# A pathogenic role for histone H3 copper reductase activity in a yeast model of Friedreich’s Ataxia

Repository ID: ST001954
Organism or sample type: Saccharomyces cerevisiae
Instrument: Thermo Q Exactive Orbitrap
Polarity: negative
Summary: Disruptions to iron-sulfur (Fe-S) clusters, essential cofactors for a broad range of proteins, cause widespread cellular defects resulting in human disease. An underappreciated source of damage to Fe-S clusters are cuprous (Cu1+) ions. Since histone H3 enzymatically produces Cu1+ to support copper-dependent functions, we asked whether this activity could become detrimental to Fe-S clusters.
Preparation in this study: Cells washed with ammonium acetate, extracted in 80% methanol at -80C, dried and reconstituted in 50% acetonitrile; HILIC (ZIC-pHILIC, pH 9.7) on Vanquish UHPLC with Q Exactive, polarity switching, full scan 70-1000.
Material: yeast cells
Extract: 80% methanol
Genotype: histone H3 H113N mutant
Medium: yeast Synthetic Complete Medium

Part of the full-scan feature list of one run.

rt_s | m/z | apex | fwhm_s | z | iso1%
739 | 445.1932 | 4.4e5 | 33 | - | -
739 | 564.3334 | 3.6e5 | 14 | 1 | 34
739 | 77.2710 | 2.9e5 | 14 | - | -
739 | 96.6185 | 2.1e5 | 14 | - | -
739 | 112.0867 | 1.8e5 | 17 | - | -
739 | 132.0785 | 1.8e5 | 24 | - | -
739 | 375.2108 | 1.6e5 | 14 | - | -
739 | 130.3327 | 1.4e5 | 14 | - | -
739 | 182.9877 | 1.3e5 | 57 | - | -
739 | 480.1882 | 1.2e5 | 36 | - | -
739 | 157.0608 | 9.3e4 | 30 | - | -
739 | 109.0395 | 8.9e4 | 79 | - | -
739 | 732.4159 | 8.5e4 | 39 | - | -
739 | 135.0301 | 8.1e4 | 30 | - | -
739 | 433.1747 | 7.8e4 | 21 | - | -
739 | 148.0604 | 6.8e4 | 228 | - | -
739 | 154.0421 | 5.6e4 | 45 | - | -
742 | 173.1342 | 1.4e6 | 21 | - | -
742 | 173.1180 | 5.6e5 | 30 | - | -
742 | 131.0649 | 3.2e5 | 21 | - | -
742 | 347.2809 | 2.6e5 | 15 | - | -
742 | 131.1205 | 1.7e5 | 23 | - | -
742 | 145.1213 | 1.5e5 | 23 | - | -
742 | 227.2012 | 1.3e5 | 231 | - | -
742 | 91.2651 | 1.1e5 | 27 | - | -
742 | 251.0939 | 1.0e5 | 15 | - | -
742 | 222.0844 | 1.0e5 | 27 | - | -
742 | 131.1019 | 9.2e4 | 17 | - | -
742 | 85.0031 | 6.5e4 | 30 | - | -
742 | 99.0074 | 6.1e4 | 30 | - | -
745 | 173.1362 | 1.3e6 | 15 | - | -
745 | 173.0736 | 1.2e6 | 27 | - | -
745 | 195.0855 | 6.1e5 | 57 | - | -
745 | 158.0211 | 1.1e5 | 63 | - | -
745 | 131.0622 | 9.2e4 | 24 | - | -
745 | 229.0612 | 9.1e4 | 30 | - | -
745 | 171.0767 | 9.1e4 | 222 | - | -
745 | 137.0233 | 7.1e4 | 210 | - | -
748 | 74.0235 | 2.5e5 | 225 | - | -
748 | 219.1749 | 1.5e5 | 439 | - | -
748 | 185.9637 | 8.7e4 | 210 | - | -
748 | 147.0288 | 7.1e4 | 130 | - | -
748 | 129.0313 | 6.1e4 | 153 | - | -
751 | 138.9864 | 1.4e5 | 94 | - | -
751 | 145.0520 | 9.3e4 | 18 | - | -
751 | 128.0381 | 8.5e4 | 84 | - | -
751 | 103.0389 | 7.1e4 | 208 | - | -
751 | 170.1009 | 6.2e4 | 22 | - | -
751 | 137.0345 | 5.9e4 | 94 | - | -
751 | 89.0426 | 4.1e4 | 181 | - | -
751 | 143.0814 | 3.7e4 | 37 | - | -
751 | 117.0545 | 3.3e4 | 201 | - | -
754 | 128.0296 | 8.8e4 | 21 | - | -
754 | 301.1993 | 7.7e4 | 27 | - | -
754 | 793.4155 | 7.1e4 | 18 | - | -
754 | 120.0113 | 6.8e4 | 37 | - | -
754 | 891.5303 | 6.3e4 | 21 | 1 | 51
754 | 123.0189 | 6.0e4 | 156 | - | -
754 | 155.0815 | 3.9e4 | 198 | - | -
754 | 144.0114 | 3.8e4 | 198 | - | -
754 | 137.9901 | 3.3e4 | 87 | - | -
754 | 128.0434 | 2.2e4 | 24 | - | -
757 | 717.4215 | 1.2e5 | 36 | - | -
757 | 180.0658 | 9.4e4 | 208 | - | -
757 | 88.0028 | 6.4e4 | 208 | - | -
757 | 265.1129 | 6.0e4 | 205 | - | -
757 | 185.1110 | 6.0e4 | 205 | - | -
757 | 160.9345 | 5.5e4 | 64 | - | -
757 | 250.0583 | 5.4e4 | 124 | - | -
757 | 99.0075 | 4.8e4 | 201 | - | -
757 | 264.1006 | 4.6e4 | 47 | - | -
757 | 143.0532 | 4.3e4 | 201 | - | -
757 | 147.1040 | 4.0e4 | 15 | - | -
757 | 128.0405 | 3.8e4 | 191 | - | -
757 | 158.0450 | 3.5e4 | 147 | - | -
757 | 151.0502 | 3.4e4 | 198 | - | -
757 | 156.0292 | 3.1e4 | 151 | - | -
757 | 149.0459 | 3.0e4 | 188 | - | -
757 | 226.1081 | 2.6e4 | 185 | - | -
757 | 135.0553 | 2.6e4 | 198 | - | -
757 | 99.0188 | 2.5e4 | 195 | - | -
757 | 118.0215 | 2.5e4 | 198 | - | -
757 | 655.3030 | 2.4e4 | 15 | - | -
757 | 243.0443 | 2.3e4 | 68 | - | -
757 | 220.1783 | 2.2e4 | 195 | - | -
757 | 123.0270 | 1.8e4 | 185 | - | -
760 | 217.0155 | 1.7e5 | 72 | - | -
760 | 128.0391 | 9.7e4 | 205 | - | -
760 | 142.0862 | 9.7e4 | 237 | - | -
760 | 162.0399 | 9.4e4 | 40 | - | -
760 | 147.0482 | 8.8e4 | 50 | - | -
760 | 128.0536 | 7.8e4 | 34 | - | -
760 | 667.4337 | 6.3e4 | 22 | - | -
760 | 247.1198 | 5.2e4 | 205 | - | -
760 | 370.2014 | 5.1e4 | 24 | - | -
760 | 140.0342 | 4.7e4 | 205 | - | -
760 | 154.0435 | 4.6e4 | 38 | - | -
760 | 828.4116 | 4.4e4 | 18 | - | -
760 | 119.0337 | 4.0e4 | 201 | - | -
760 | 374.2448 | 3.8e4 | 87 | - | -
760 | 188.0921 | 3.8e4 | 101 | - | -
760 | 168.0810 | 3.3e4 | 198 | - | -
760 | 204.9420 | 3.3e4 | 28 | - | -
760 | 126.0186 | 3.1e4 | 201 | - | -
760 | 641.2877 | 3.0e4 | 15 | - | -
760 | 309.1315 | 2.9e4 | 25 | - | -
760 | 172.0606 | 2.9e4 | 195 | - | -
760 | 193.0612 | 2.8e4 | 185 | - | -
760 | 515.2902 | 2.7e4 | 18 | - | -
760 | 162.8925 | 2.7e4 | 158 | - | -
760 | 155.0451 | 2.7e4 | 198 | - | -
760 | 188.0558 | 2.3e4 | 185 | - | -
760 | 154.1122 | 2.3e4 | 18 | - | -
760 | 129.1021 | 2.1e4 | 18 | - | -
763 | 128.0183 | 1.2e5 | 48 | - | -
763 | 182.9365 | 5.5e4 | 31 | - | -
763 | 215.0092 | 4.0e4 | 201 | - | -
763 | 183.0292 | 3.9e4 | 31 | - | -
763 | 233.1543 | 3.9e4 | 201 | - | -
763 | 115.9195 | 3.8e4 | 44 | - | -
763 | 306.0184 | 3.6e4 | 18 | - | -
763 | 99.0439 | 3.2e4 | 198 | - | -
763 | 309.0759 | 2.6e4 | 61 | - | -
763 | 385.1955 | 2.5e4 | 45 | - | -
763 | 170.0451 | 2.1e4 | 192 | - | -
763 | 179.0818 | 2.0e4 | 192 | - | -
763 | 91.0621 | 1.8e4 | 21 | - | -
766 | 338.0485 | 7.2e4 | 84 | - | -
766 | 173.0082 | 4.2e4 | 71 | - | -
766 | 170.0814 | 3.8e4 | 201 | - | -
766 | 184.9848 | 3.5e4 | 88 | - | -
766 | 253.9872 | 3.3e4 | 38 | - | -
766 | 112.0029 | 3.1e4 | 198 | - | -
766 | 128.0272 | 3.1e4 | 57 | - | -
766 | 676.2825 | 2.9e4 | 25 | - | -
766 | 112.0504 | 2.8e4 | 198 | - | -
766 | 321.0856 | 2.8e4 | 51 | - | -
766 | 146.0270 | 2.8e4 | 37 | - | -
766 | 202.0715 | 2.4e4 | 192 | - | -
766 | 224.0824 | 2.2e4 | 185 | - | -
766 | 157.0133 | 2.1e4 | 189 | - | -
766 | 100.0214 | 2.0e4 | 198 | - | -
766 | 167.0452 | 1.8e4 | 95 | - | -
769 | 293.0632 | 1.0e5 | 58 | - | -
769 | 502.1717 | 4.6e4 | 38 | - | -
769 | 467.1758 | 4.4e4 | 25 | - | -
769 | 391.1798 | 3.6e4 | 19 | - | -
769 | 341.1793 | 3.6e4 | 42 | - | -
769 | 115.0501 | 3.4e4 | 198 | - | -
769 | 272.0893 | 3.0e4 | 88 | - | -
769 | 128.0420 | 2.7e4 | 183 | - | -
769 | 306.2194 | 2.1e4 | 38 | - | -
769 | 150.0550 | 2.1e4 | 195 | - | -
769 | 176.0556 | 1.8e4 | 48 | - | -
772 | 111.0076 | 1.2e5 | 84 | - | -
772 | 377.1501 | 6.8e4 | 87 | - | -
772 | 341.1916 | 6.4e4 | 38 | - | -
772 | 108.0443 | 5.8e4 | 201 | - | -
772 | 182.9550 | 4.7e4 | 48 | - | -
772 | 140.0706 | 4.6e4 | 174 | - | -
772 | 216.0193 | 3.4e4 | 71 | - | -
772 | 83.0126 | 2.0e4 | 198 | - | -
775 | 128.0139 | 5.1e4 | 28 | - | -
775 | 373.0659 | 4.1e4 | 42 | - | -
775 | 305.0448 | 2.2e4 | 95 | - | -
775 | 362.1482 | 2.0e4 | 79 | - | -
775 | 221.0597 | 1.9e4 | 62 | - | -
775 | 370.0203 | 1.9e4 | 32 | - | -
775 | 286.9682 | 1.8e4 | 52 | - | -
779 | 252.0511 | 1.7e5 | 19 | - | -
779 | 182.9701 | 4.1e4 | 192 | - | -
779 | 191.0486 | 3.4e4 | 31 | - | -
779 | 191.0280 | 3.0e4 | 59 | - | -
779 | 306.1371 | 2.9e4 | 34 | - | -
779 | 191.0262 | 2.4e4 | 52 | - | -
779 | 91.0484 | 2.3e4 | 117 | - | -
779 | 426.0224 | 2.0e4 | 134 | - | -
779 | 350.1555 | 2.0e4 | 42 | - | -
779 | 223.0876 | 1.9e4 | 119 | - | -
779 | 144.9663 | 1.7e4 | 135 | - | -
782 | 182.9300 | 2.6e4 | 13 | - | -
782 | 252.0389 | 2.1e4 | 102 | - | -
782 | 279.0686 | 2.0e4 | 173 | - | -
785 | 185.0896 | 2.5e4 | 180 | - | -
785 | 145.1438 | 2.5e4 | 53 | - | -
785 | 159.8929 | 1.8e4 | 36 | - | -
788 | 163.9866 | 5.3e4 | 76 | - | -
788 | 306.0175 | 2.5e4 | 70 | - | -
788 | 278.9205 | 2.3e4 | 93 | - | -
791 | 128.0184 | 1.1e5 | 62 | - | -
791 | 164.9830 | 1.0e5 | 78 | - | -
791 | 105.0181 | 6.0e4 | 170 | - | -
791 | 406.0017 | 3.7e4 | 106 | - | -
791 | 91.0292 | 3.2e4 | 26 | - | -
791 | 265.0570 | 3.0e4 | 119 | - | -
795 | 198.9536 | 1.1e5 | 125 | - | -
795 | 293.0511 | 2.1e4 | 68 | - | -
795 | 219.0659 | 1.9e4 | 115 | - | -
795 | 84.0442 | 1.7e4 | 176 | - | -
798 | 104.9989 | 3.9e4 | 140 | - | -
802 | 404.0538 | 5.5e4 | 122 | - | -
802 | 329.2053 | 4.8e4 | 40 | - | -
802 | 242.9610 | 3.6e4 | 79 | - | -
802 | 203.0880 | 3.3e4 | 118 | - | -
802 | 197.9572 | 3.1e4 | 109 | - | -
802 | 191.0471 | 1.8e4 | 80 | - | -
805 | 196.9754 | 8.1e4 | 17 | - | -
805 | 294.9933 | 4.9e4 | 105 | - | -
805 | 123.0553 | 4.8e4 | 205 | - | -
805 | 200.9427 | 3.9e4 | 102 | - | -
805 | 144.0444 | 2.4e4 | 198 | - | -
805 | 212.0883 | 2.3e4 | 109 | - | -
808 | 112.9361 | 7.9e5 | 17 | - | -
808 | 128.0294 | 8.6e4 | 49 | - | -
808 | 195.0768 | 1.7e4 | 167 | - | -
811 | 182.9550 | 4.6e4 | 186 | - | -
811 | 145.0922 | 2.7e4 | 40 | - | -
818 | 194.9457 | 4.7e4 | 128 | - | -
818 | 258.9208 | 3.0e4 | 103 | - | -
818 | 172.0970 | 2.7e4 | 195 | - | -
818 | 182.9306 | 2.2e4 | 43 | - | -
818 | 197.0925 | 2.0e4 | 186 | - | -
818 | 145.0861 | 1.9e4 | 20 | - | -
822 | 102.0265 | 4.0e4 | 201 | - | -
822 | 91.0292 | 3.4e4 | 50 | - | -
822 | 183.0289 | 3.3e4 | 90 | - | -
822 | 128.0440 | 2.8e4 | 47 | - | -
822 | 182.9974 | 2.2e4 | 30 | - | -
822 | 91.0619 | 1.7e4 | 27 | - | -
825 | 162.9569 | 6.1e4 | 150 | - | -
825 | 127.9966 | 5.4e4 | 27 | - | -
825 | 118.0400 | 1.7e4 | 114 | - | -
828 | 128.0145 | 4.8e4 | 33 | - | -
828 | 328.0460 | 4.0e4 | 125 | - | -
828 | 220.9358 | 3.6e4 | 126 | - | -
828 | 276.9317 | 3.4e4 | 119 | - | -
828 | 329.0619 | 2.1e4 | 160 | - | -
828 | 160.9686 | 1.7e4 | 130 | - | -
832 | 128.0295 | 8.0e4 | 83 | - | -
832 | 166.0609 | 2.3e4 | 195 | - | -
832 | 517.1640 | 2.3e4 | 122 | - | -
835 | 139.0059 | 7.7e4 | 195 | - | -
835 | 143.0703 | 3.7e4 | 205 | - | -
835 | 298.9134 | 1.9e4 | 103 | - | -
838 | 115.0025 | 9.3e4 | 67 | - | -
838 | 159.0653 | 3.9e4 | 198 | - | -
842 | 308.0577 | 8.2e4 | 129 | - | -
842 | 253.0864 | 6.4e4 | 198 | - | -
842 | 216.9279 | 3.3e4 | 124 | - | -
842 | 176.9352 | 2.0e4 | 129 | - | -
845 | 328.0584 | 1.6e5 | 176 | - | -
845 | 167.0567 | 8.2e4 | 201 | - | -
845 | 168.0492 | 7.0e4 | 205 | - | -
845 | 426.0355 | 3.1e4 | 130 | - | -
845 | 99.9705 | 2.5e4 | 179 | - | -
845 | 136.9903 | 2.3e4 | 173 | - | -
845 | 344.0232 | 2.0e4 | 106 | - | -
848 | 128.0179 | 1.0e5 | 56 | - | -
848 | 237.0912 | 7.7e4 | 198 | - | -
848 | 149.0710 | 1.6e4 | 138 | - | -
852 | 145.9489 | 2.2e4 | 100 | - | -
852 | 213.0776 | 1.8e4 | 195 | - | -
852 | 265.1479 | 1.7e4 | 109 | - | -
852 | 148.9608 | 1.6e4 | 49 | - | -
852 | 128.9132 | 1.6e4 | 73 | - | -
855 | 260.8736 | 1.7e5 | 13 | - | -
855 | 118.9411 | 1.4e5 | 13 | - | -
855 | 78.9578 | 8.2e4 | 167 | - | -
855 | 158.9242 | 7.7e4 | 17 | - | -
855 | 196.8941 | 3.2e4 | 90 | - | -
855 | 256.0860 | 1.7e4 | 96 | - | -
858 | 128.0501 | 1.0e5 | 84 | - | -
858 | 127.9954 | 7.0e4 | 33 | - | -
858 | 174.9460 | 3.3e4 | 122 | - | -
858 | 200.9856 | 2.7e4 | 125 | - | -
858 | 173.0811 | 2.3e4 | 164 | - | -
858 | 99.9879 | 2.2e4 | 170 | - | -
858 | 242.8726 | 2.1e4 | 100 | - | -
858 | 132.0556 | 1.8e4 | 69 | - | -
862 | 136.9484 | 3.9e4 | 110 | - | -
862 | 171.1018 | 3.5e4 | 201 | - | -
862 | 143.9146 | 3.1e4 | 183 | - | -
862 | 152.9261 | 2.1e4 | 100 | - | -
862 | 118.0639 | 1.9e4 | 151 | - | -
862 | 216.8533 | 1.7e4 | 80 | - | -
865 | 250.9475 | 4.7e4 | 111 | - | -
865 | 237.8708 | 3.3e4 | 134 | - | -
865 | 128.0468 | 2.1e4 | 16 | - | -
868 | 83.9929 | 3.2e4 | 192 | - | -
868 | 91.0484 | 2.3e4 | 111 | - | -
868 | 132.9832 | 2.0e4 | 111 | - | -
868 | 253.9874 | 2.0e4 | 94 | - | -
868 | 92.9932 | 1.7e4 | 73 | - | -
872 | 170.9960 | 1.3e5 | 204 | - | -
872 | 128.0298 | 7.5e4 | 67 | - | -
872 | 157.0860 | 3.1e4 | 198 | - | -
872 | 210.0803 | 2.6e4 | 183 | - | -
872 | 236.8701 | 2.0e4 | 124 | - | -
872 | 79.9557 | 1.9e4 | 174 | - | -
875 | 272.8832 | 1.1e5 | 70 | - | -
875 | 128.0204 | 3.5e4 | 23 | - | -
875 | 176.9413 | 3.2e4 | 104 | - | -
878 | 194.9052 | 1.1e6 | 118 | - | -
878 | 195.9051 | 1.8e5 | 118 | - | -
878 | 90.9701 | 1.2e5 | 201 | - | -
878 | 240.8705 | 5.2e4 | 124 | - | -
878 | 268.0711 | 3.0e4 | 94 | - | -
878 | 134.9601 | 2.9e4 | 186 | - | -
878 | 316.8899 | 2.7e4 | 119 | - | -
878 | 286.0132 | 2.5e4 | 118 | - | -
878 | 328.9249 | 2.3e4 | 63 | - | -
878 | 350.0279 | 2.1e4 | 131 | - | -
878 | 269.2123 | 2.1e4 | 183 | - | -
881 | 172.9694 | 6.6e4 | 127 | - | -
881 | 192.9107 | 6.0e4 | 108 | - | -
881 | 74.9925 | 5.6e4 | 201 | - | -
881 | 118.9257 | 4.8e4 | 138 | - | -
881 | 238.8699 | 4.0e4 | 101 | - | -
881 | 234.8718 | 3.3e4 | 141 | - | -
881 | 273.8832 | 2.5e4 | 66 | - | -
881 | 146.0271 | 1.8e4 | 140 | - | -
881 | 99.9245 | 1.7e4 | 84 | - | -
881 | 173.9566 | 1.7e4 | 84 | - | -
885 | 196.9026 | 4.4e4 | 100 | - | -
885 | 134.8935 | 2.3e4 | 103 | - | -
885 | 239.8711 | 1.9e4 | 107 | - | -
888 | 114.9329 | 8.5e4 | 134 | - | -
888 | 180.9513 | 2.1e4 | 137 | - | -
891 | 117.9275 | 1.9e5 | 138 | - | -
891 | 115.0024 | 8.3e4 | 17 | - | -
891 | 271.0370 | 3.0e4 | 160 | - | -
891 | 296.8822 | 2.4e4 | 163 | - | -
891 | 254.9190 | 2.3e4 | 94 | - | -
891 | 235.9533 | 1.7e4 | 27 | - | -
891 | 154.9588 | 1.7e4 | 94 | - | -
895 | 118.9504 | 6.3e4 | 134 | - | -
895 | 136.9610 | 5.0e4 | 138 | - | -
895 | 448.0174 | 1.9e4 | 70 | - | -
895 | 165.9425 | 1.9e4 | 84 | - | -
898 | 140.9645 | 7.9e4 | 111 | - | -
898 | 91.0292 | 2.9e4 | 47 | - | -
898 | 116.9137 | 1.8e4 | 117 | - | -
898 | 192.9189 | 1.7e4 | 100 | - | -
901 | 182.9378 | 4.6e4 | 44 | - | -
901 | 158.9751 | 2.1e4 | 100 | - | -
905 | 115.0025 | 8.3e4 | 57 | - | -
905 | 206.0462 | 8.1e4 | 124 | - | -
905 | 128.0302 | 6.6e4 | 67 | - | -
905 | 235.0785 | 2.7e4 | 179 | - | -
905 | 216.0362 | 2.1e4 | 51 | - | -
905 | 91.0494 | 2.0e4 | 27 | - | -
908 | 350.0402 | 7.8e4 | 77 | - | -
908 | 260.8923 | 1.6e4 | 41 | - | -
912 | 128.0538 | 6.6e4 | 58 | - | -
912 | 222.9146 | 5.2e4 | 58 | - | -
912 | 167.9434 | 3.6e4 | 71 | - | -
915 | 128.0294 | 7.5e4 | 94 | - | -
915 | 127.9959 | 5.0e4 | 54 | - | -
915 | 215.0467 | 4.5e4 | 114 | - | -
915 | 176.0430 | 4.0e4 | 170 | - | -
915 | 456.0048 | 1.8e4 | 41 | - | -
919 | 250.0365 | 6.4e4 | 124 | - | -
919 | 372.0223 | 4.1e4 | 51 | - | -
919 | 301.0506 | 2.5e4 | 51 | - | -
919 | 101.0344 | 2.2e4 | 127 | - | -
922 | 128.0188 | 9.0e4 | 124 | - | -
922 | 182.9351 | 4.6e4 | 24 | - | -
922 | 91.0294 | 2.8e4 | 30 | - | -
922 | 135.9440 | 2.3e4 | 177 | - | -
922 | 316.0446 | 1.7e4 | 31 | - | -
925 | 120.9712 | 6.7e4 | 121 | - | -
925 | 134.9844 | 3.5e4 | 74 | - | -
925 | 321.0114 | 1.6e4 | 31 | - | -
929 | 172.9571 | 1.5e5 | 91 | - | -
929 | 158.9431 | 8.4e4 | 68 | - | -
929 | 180.9571 | 7.8e4 | 67 | - | -
929 | 156.9421 | 7.1e4 | 87 | - | -
929 | 290.0293 | 5.0e4 | 54 | - | -
929 | 200.9568 | 4.8e4 | 48 | - | -
929 | 194.9516 | 3.7e4 | 74 | - | -
929 | 182.9566 | 3.5e4 | 24 | - | -
929 | 178.9024 | 2.8e4 | 163 | - | -
929 | 272.0188 | 2.6e4 | 58 | - | -
929 | 154.9463 | 1.8e4 | 71 | - | -
929 | 238.9108 | 1.6e4 | 37 | - | -
932 | 246.9297 | 6.4e4 | 55 | - | -
932 | 189.9577 | 4.1e4 | 58 | - | -
932 | 312.9017 | 2.6e4 | 44 | - | -
932 | 262.9079 | 2.2e4 | 41 | - | -
932 | 235.1701 | 1.7e4 | 67 | - | -
936 | 94.9918 | 2.4e5 | 127 | - | -
936 | 224.9153 | 1.0e5 | 55 | - | -
936 | 312.0111 | 4.8e4 | 51 | - | -
936 | 229.9505 | 2.3e4 | 44 | - | -
936 | 234.9446 | 1.9e4 | 44 | - | -
936 | 295.9227 | 1.9e4 | 37 | - | -
936 | 118.9316 | 1.9e4 | 97 | - | -
939 | 228.9315 | 4.0e5 | 37 | - | -
939 | 188.9386 | 2.9e5 | 48 | - | -
939 | 206.9493 | 1.7e5 | 48 | - | -
